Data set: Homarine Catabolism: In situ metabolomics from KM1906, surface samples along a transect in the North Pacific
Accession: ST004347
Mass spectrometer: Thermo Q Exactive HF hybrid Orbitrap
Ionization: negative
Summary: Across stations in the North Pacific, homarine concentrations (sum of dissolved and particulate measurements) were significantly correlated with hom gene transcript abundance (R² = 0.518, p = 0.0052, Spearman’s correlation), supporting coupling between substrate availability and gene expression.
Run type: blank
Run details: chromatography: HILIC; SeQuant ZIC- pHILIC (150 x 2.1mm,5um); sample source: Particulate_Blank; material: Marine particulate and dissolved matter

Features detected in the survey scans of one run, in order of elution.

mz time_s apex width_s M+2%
227.057 384 6.1e4 20 -
114.935 385 1.9e5 6 -
120.056 385 7.6e4 5 -
61.017 386 3.6e5 6 -
211.911 386 2.2e5 6 -
61.017 386 1.0e5 6 -
92.024 386 9.2e4 12 -
208.934 387 3.3e5 140 -
212.235 387 2.4e5 6 -
212.133 387 1.5e5 40 -
195.905 387 1.1e5 14 -
248.080 387 9.2e4 26 -
68.024 387 8.4e4 9 -
135.035 387 6.8e4 33 -
174.961 387 5.0e4 6 -
141.000 388 2.5e5 98 -
210.931 388 1.5e5 99 -
228.069 388 8.7e4 24 -
286.912 389 1.9e5 60 -
212.017 389 1.4e5 77 -
143.070 389 6.1e4 8 -
79.956 389 6.1e4 7 -
137.986 389 4.8e4 14 -
300.979 390 2.0e5 8 -
81.045 390 6.3e4 18 -
122.966 390 6.3e4 35 -
169.097 391 1.1e5 43 -
112.998 391 7.4e4 41 -
370.869 391 5.2e4 6 -
114.935 392 2.2e5 7 -
124.011 392 5.0e4 15 -
311.902 393 5.8e4 15 -
199.007 394 1.1e5 121 -
164.034 394 5.8e4 7 -
130.040 395 8.5e4 15 -
212.239 395 8.4e4 11 -
63.961 395 7.3e4 50 -
215.082 396 6.5e4 8 -
162.959 396 4.5e4 13 -
123.966 396 4.4e4 9 -
